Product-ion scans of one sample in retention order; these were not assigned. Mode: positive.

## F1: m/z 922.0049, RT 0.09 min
<mz_array>922.0051 627.4825 602.0172 566.9014 565.9913 565.9676 545.9587 400.0095 319.3015 311.9780 271.0930 268.9293 175.9774</mz_array>
<intensity_array>100.0 1.7 0.6 1.6 0.5 1.9 1.2 0.7 0.9 0.6 2.8 0.5 1.6</intensity_array>

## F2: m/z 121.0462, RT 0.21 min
<mz_array>121.1343 121.1212 121.0999 121.0956 121.0827 121.0502</mz_array>
<intensity_array>1.0 6.5 0.7 0.6 1.2 100.0</intensity_array>

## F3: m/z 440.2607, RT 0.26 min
<mz_array>252.3312 251.6216 197.6860 167.6173 125.5673 118.4868</mz_array>
<intensity_array>99.4 35.1 100.0 41.5 37.4 39.0</intensity_array>

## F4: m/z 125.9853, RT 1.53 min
<mz_array>118.9463 101.9402 101.9326 100.9669 100.9556</mz_array>
<intensity_array>22.3 61.6 54.6 15.9 100.0</intensity_array>

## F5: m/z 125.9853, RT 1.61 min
<mz_array>112.0953 108.4344 100.1569</mz_array>
<intensity_array>89.7 100.0 8.5</intensity_array>

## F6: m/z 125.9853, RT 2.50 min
<mz_array>103.0506 103.0446</mz_array>
<intensity_array>51.6 100.0</intensity_array>

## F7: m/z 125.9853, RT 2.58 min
<mz_array>117.9698 102.0914 101.0406 100.9630 100.9566 100.9302</mz_array>
<intensity_array>23.5 20.6 76.6 16.0 100.0 37.1</intensity_array>

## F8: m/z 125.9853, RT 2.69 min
<mz_array>109.1925 108.6008 106.5968 100.9603</mz_array>
<intensity_array>79.2 59.2 29.7 100.0</intensity_array>

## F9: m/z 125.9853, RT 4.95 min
<mz_array>112.1011 109.0633</mz_array>
<intensity_array>42.1 100.0</intensity_array>

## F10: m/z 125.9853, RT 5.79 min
<mz_array>108.0632 108.0541 100.9818 100.9669 100.9560</mz_array>
<intensity_array>55.2 100.0 6.4 14.1 63.1</intensity_array>

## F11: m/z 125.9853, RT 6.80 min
<mz_array>116.7392 100.9679 100.9554 100.5644 100.1810</mz_array>
<intensity_array>18.7 21.8 100.0 23.9 6.3</intensity_array>

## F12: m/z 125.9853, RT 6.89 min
<mz_array>111.9772 110.0959 107.1331 100.9892 100.9641 100.9518</mz_array>
<intensity_array>42.7 79.2 15.5 5.5 27.1 100.0</intensity_array>

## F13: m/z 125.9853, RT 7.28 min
<mz_array>123.8933 114.6784 109.0868 109.0634</mz_array>
<intensity_array>3.5 3.9 4.5 100.0</intensity_array>

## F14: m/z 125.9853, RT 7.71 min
<mz_array>115.5992 111.7129 102.1837 100.9567</mz_array>
<intensity_array>5.9 4.5 17.2 100.0</intensity_array>

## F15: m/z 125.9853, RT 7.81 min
<mz_array>112.0230 112.0118 100.9486</mz_array>
<intensity_array>16.6 100.0 90.5</intensity_array>

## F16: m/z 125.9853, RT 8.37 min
<mz_array>112.1090 112.1016 102.9681 102.9510 102.9450 100.9636 100.9576</mz_array>
<intensity_array>30.8 100.0 4.1 18.3 49.6 15.2 13.7</intensity_array>

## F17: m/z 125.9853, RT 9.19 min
<mz_array>117.1462 112.1019 110.8273 100.9594</mz_array>
<intensity_array>6.7 29.2 5.8 100.0</intensity_array>

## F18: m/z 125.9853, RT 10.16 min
<mz_array>122.9685 115.1025 101.9565 101.9484 100.9865 100.9562</mz_array>
<intensity_array>19.9 3.6 34.1 22.1 3.0 100.0</intensity_array>

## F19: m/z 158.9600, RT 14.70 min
<mz_array>155.8692 155.8534 144.9139 143.0372 128.9006 124.9798 124.9667 119.9815 118.9498 118.9365 117.9802 117.9667 117.9557 117.9320 116.9815 116.9692 116.9626 116.9478 116.9244 116.9172 115.9902 115.9787 115.9579 114.9554 113.9687 113.9605 113.9492 112.9557 112.9462 104.0108 100.9548 100.9424</mz_array>
<intensity_array>3.4 16.2 16.9 9.3 2.3 2.5 15.7 7.9 4.8 25.3 4.2 2.1 4.7 100.0 3.5 10.8 4.0 25.0 41.3 41.5 3.4 20.7 12.9 14.4 31.4 42.8 11.4 20.1 28.1 6.0 40.5 77.5</intensity_array>

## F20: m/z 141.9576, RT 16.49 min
<mz_array>110.9501 104.9916 104.0296 104.0085 103.9552 103.8575 102.0118 101.9490 100.9550 100.9313</mz_array>
<intensity_array>3.2 2.1 3.6 100.0 3.0 3.2 15.0 2.1 2.3 33.4</intensity_array>

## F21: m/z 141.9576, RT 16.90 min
<mz_array>104.0305 104.0091 102.0145 100.9316</mz_array>
<intensity_array>2.5 100.0 13.4 30.9</intensity_array>

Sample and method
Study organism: Environmental
MS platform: Agilent 6545 LC/Q-TOF
Sample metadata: material: ex vivo human gut microbiome community
Study: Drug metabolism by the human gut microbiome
